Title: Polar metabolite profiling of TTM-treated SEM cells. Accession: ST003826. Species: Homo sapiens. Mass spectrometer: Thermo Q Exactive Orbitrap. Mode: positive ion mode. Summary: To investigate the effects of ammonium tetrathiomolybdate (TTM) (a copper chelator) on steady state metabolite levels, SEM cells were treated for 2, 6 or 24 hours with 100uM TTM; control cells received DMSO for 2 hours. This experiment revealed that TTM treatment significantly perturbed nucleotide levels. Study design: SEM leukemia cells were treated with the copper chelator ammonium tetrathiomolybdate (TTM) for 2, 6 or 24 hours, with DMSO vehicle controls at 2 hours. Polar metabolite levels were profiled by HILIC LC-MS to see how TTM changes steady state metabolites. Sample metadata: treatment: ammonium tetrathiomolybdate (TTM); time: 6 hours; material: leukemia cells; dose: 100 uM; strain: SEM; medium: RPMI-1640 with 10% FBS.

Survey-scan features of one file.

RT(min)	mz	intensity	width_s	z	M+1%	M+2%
7.78	244.130	2.6e5	18	-	-	-
7.78	463.060	2.4e5	12	-	-	-
7.78	396.151	2.1e5	26	-	-	-
7.78	161.056	2.0e5	8	-	-	-
7.78	386.109	1.8e5	38	-	-	-
7.78	317.135	1.4e5	13	-	-	-
7.80	246.059	7.5e5	9	-	-	-
7.80	386.996	3.6e5	15	-	-	-
7.80	195.038	2.5e5	15	-	-	-
7.80	301.151	1.7e5	7	-	-	-
7.80	164.067	1.7e5	9	-	-	-
7.80	258.109	1.6e5	8	-	-	-
7.80	296.077	1.5e5	17	-	-	-
7.80	213.051	1.5e5	8	-	-	-
7.82	521.113	4.8e5	13	-	-	-
7.82	441.272	3.2e5	167	-	-	-
7.82	123.041	2.2e5	29	-	-	-
7.82	448.970	2.0e5	10	-	-	-
7.82	338.087	2.0e5	15	-	-	-
7.82	325.104	1.9e5	40	-	-	-
7.82	250.052	1.9e5	21	-	-	-
7.82	147.092	1.8e5	9	-	-	-
7.82	360.130	1.8e5	45	-	-	-
7.82	256.102	1.5e5	16	-	-	-
7.82	405.007	1.4e5	7	-	-	-
7.84	218.114	3.5e5	17	-	-	-
7.84	338.145	2.2e5	18	-	-	-
7.85	345.130	2.2e5	56	-	-	-
7.85	188.036	1.9e5	8	-	-	-
7.85	156.102	1.7e5	24	-	-	-
7.87	256.046	7.8e5	36	-	-	-
7.87	317.079	3.1e5	10	-	-	-
7.87	416.002	1.7e5	13	-	-	-
7.89	810.135	6.7e5	16	1	24	-
7.89	721.509	4.1e5	278	-	-	-
7.89	167.052	3.7e5	15	-	-	-
7.89	397.067	2.9e5	6	-	-	-
7.89	75.100	2.5e5	48	-	-	-
7.89	145.170	2.4e5	89	-	-	-
7.89	306.075	2.1e5	17	-	-	-
7.89	224.107	1.9e5	6	-	-	-
7.89	307.041	1.8e5	6	-	-	-
7.89	536.166	1.8e5	14	-	-	-
7.89	374.088	1.7e5	5	-	-	-
7.91	375.084	6.9e5	8	-	-	-
7.91	413.111	4.3e5	8	-	-	-
7.91	116.144	2.1e5	48	-	-	-
7.91	247.031	1.8e5	6	-	-	-
7.93	369.072	2.3e5	8	-	-	-
7.95	154.044	4.5e5	34	-	-	-
7.95	473.266	2.4e5	105	-	-	-
7.97	203.082	3.9e5	18	-	-	-
7.97	188.104	3.5e5	34	-	-	-
7.97	156.150	2.4e5	104	-	-	-
7.99	167.053	4.7e5	13	-	-	-
7.99	377.100	4.5e5	15	-	-	-
7.99	331.045	3.4e5	10	-	-	-
7.99	296.132	3.1e5	44	-	-	-
7.99	208.072	2.2e5	8	-	-	-
8.01	306.130	9.7e5	13	-	-	-
8.01	127.051	5.8e5	22	-	-	-
8.01	279.119	3.8e5	30	-	-	-
8.01	218.103	3.4e5	32	-	-	-
8.01	98.097	2.9e5	63	-	-	-
8.01	372.093	2.8e5	97	-	-	-
8.01	357.130	1.9e5	8	-	-	-
8.03	186.054	8.5e5	16	-	-	-
8.03	403.136	3.7e5	36	-	-	-
8.03	200.104	3.2e5	41	-	-	-
8.03	327.119	3.1e5	47	-	-	-
8.03	74.024	2.8e5	20	-	-	-
8.03	116.107	2.6e5	45	-	-	-
8.03	259.101	2.4e5	11	-	-	-
8.05	173.021	6.5e5	10	-	-	-
8.05	363.050	3.1e5	13	-	-	-
8.05	349.020	2.6e5	11	-	-	-
8.05	171.186	2.2e5	30	-	-	-
8.05	140.071	2.2e5	6	-	-	-
8.06	326.089	9.5e5	24	-	-	-
8.06	364.125	9.3e5	62	-	-	-
8.06	324.093	9.1e5	32	-	-	-
8.06	269.040	8.9e5	13	-	-	-
8.06	111.056	8.8e5	22	-	-	-
8.06	301.104	8.7e5	38	-	-	-
8.06	275.088	7.5e5	30	-	-	-
8.06	305.098	7.2e5	14	-	-	-
8.06	175.072	6.9e5	14	-	-	-
8.06	315.119	6.6e5	22	-	-	-
8.06	284.077	6.4e5	26	-	-	-
8.06	218.066	5.8e5	24	-	-	-
8.06	343.114	5.7e5	34	-	-	-
8.06	305.112	4.9e5	8	-	-	-
8.06	98.984	4.7e5	13	-	-	-
8.06	179.082	4.7e5	58	-	-	-
8.06	346.094	4.6e5	21	-	-	-
8.06	344.065	4.5e5	11	-	-	-
8.06	233.066	4.4e5	13	-	-	-
8.06	124.040	4.3e5	33	-	-	-
8.06	269.077	4.3e5	32	-	-	-
8.06	306.083	4.2e5	37	-	-	-
8.06	254.066	3.8e5	33	-	-	-
8.06	404.120	3.7e5	37	-	-	-
8.06	168.043	3.4e5	16	-	-	-
8.06	158.082	3.3e5	69	-	-	-
8.06	296.077	3.0e5	26	-	-	-
8.06	89.108	2.9e5	44	-	-	-
8.06	144.139	2.6e5	78	-	-	-
8.06	165.066	2.5e5	45	-	-	-
8.06	349.125	2.5e5	82	-	-	-
8.06	217.071	2.4e5	8	-	-	-
8.06	72.045	2.2e5	13	-	-	-
8.08	88.076	9.3e5	149	-	-	-
8.08	166.072	9.1e5	29	-	-	-
8.08	314.088	8.6e5	30	-	-	-
8.08	332.098	8.6e5	38	-	-	-
8.08	145.100	8.1e5	14	-	-	-
8.08	148.061	7.9e5	16	-	-	-
8.08	289.104	7.9e5	30	-	-	-
8.08	165.055	7.6e5	13	-	-	-
8.08	180.087	6.3e5	16	-	-	-
8.08	380.120	6.0e5	60	-	-	-
8.08	221.066	5.5e5	16	-	-	-
8.08	348.130	5.4e5	39	-	-	-
8.08	281.068	5.3e5	15	-	-	-
8.08	374.109	5.2e5	29	-	-	-
8.08	359.109	5.0e5	24	-	-	-
8.08	138.055	4.7e5	82	-	-	-
8.08	128.035	4.7e5	18	-	-	-
8.08	394.135	4.6e5	56	-	-	-
8.08	164.056	4.5e5	17	-	-	-
8.08	319.114	4.4e5	49	-	-	-
8.08	333.082	4.3e5	21	-	-	-
8.08	376.125	4.2e5	37	-	-	-
8.08	206.066	4.2e5	30	-	-	-
8.08	181.061	4.1e5	14	-	-	-
8.08	146.082	4.0e5	74	-	-	-
8.08	434.131	4.0e5	24	-	-	-
8.08	326.108	3.8e5	21	-	-	-
8.08	307.114	3.8e5	23	-	-	-
8.08	207.098	3.7e5	29	-	-	-
8.08	127.039	3.6e5	18	-	-	-
8.08	311.088	3.6e5	74	-	-	-
8.08	415.136	3.5e5	29	-	-	-
8.08	330.119	3.5e5	18	-	-	-
8.08	194.066	3.5e5	26	-	-	-
8.08	290.270	3.4e5	99	-	-	-
8.08	430.136	3.3e5	14	-	-	-
8.08	305.002	3.3e5	7	-	-	-
8.08	188.056	3.2e5	66	-	-	-
8.08	360.093	3.1e5	76	-	-	-
8.08	130.068	2.9e5	7	-	-	-
8.08	401.120	2.9e5	36	-	-	-
8.08	118.050	2.8e5	7	-	-	-
8.08	361.125	2.7e5	99	-	-	-
8.08	297.109	2.5e5	91	-	-	-
8.08	416.120	2.5e5	58	-	-	-
8.08	285.072	2.5e5	39	-	-	-
8.08	332.109	2.0e5	25	-	-	-
8.10	216.051	7.2e5	22	-	-	-
8.10	110.024	6.3e5	17	-	-	-
8.10	338.109	6.3e5	31	-	-	-
8.10	241.082	6.3e5	43	-	-	-
8.10	193.083	5.6e5	15	-	-	-
8.10	300.072	5.4e5	26	-	-	-
8.10	335.109	4.9e5	20	-	-	-
8.10	283.093	4.5e5	30	-	-	-
8.10	190.035	3.7e5	22	-	-	-
8.10	168.077	3.2e5	9	-	-	-
8.10	394.124	3.0e5	17	-	-	-
8.10	176.056	3.0e5	13	-	-	-
8.10	410.043	2.9e5	14	-	-	-
8.10	119.034	2.4e5	10	-	-	-
8.10	305.135	2.4e5	22	-	-	-
8.10	355.114	2.3e5	62	-	-	-
8.12	297.028	6.6e5	15	-	-	-
8.12	344.099	6.5e5	26	-	-	-
8.12	268.082	6.2e5	20	-	-	-
8.12	125.035	4.8e5	14	-	-	-
8.12	398.073	4.6e5	13	-	-	-
8.12	268.046	4.5e5	11	-	-	-
8.12	258.061	3.3e5	25	-	-	-
8.12	166.061	3.2e5	7	-	-	-
8.12	388.125	3.2e5	44	-	-	-
8.12	299.124	3.1e5	24	-	-	-
8.12	378.152	2.9e5	18	-	-	-
8.12	227.067	2.8e5	48	-	-	-
8.12	210.097	2.3e5	10	-	-	-
8.12	487.088	2.2e5	10	-	-	-
8.12	431.145	2.2e5	7	-	-	-
8.14	337.021	7.7e5	18	-	-	-
8.14	183.041	6.4e5	14	-	-	-
8.14	295.052	3.8e5	13	-	-	-
8.14	226.093	3.8e5	20	-	-	-
8.14	296.098	3.5e5	30	-	-	-
8.14	245.085	3.2e5	40	-	-	-
8.14	274.112	2.4e5	20	-	-	-
8.14	432.115	2.3e5	56	-	-	-
8.14	192.070	2.1e5	6	-	-	-
8.16	90.055	5.7e5	18	-	-	-
8.16	329.099	3.7e5	30	-	-	-
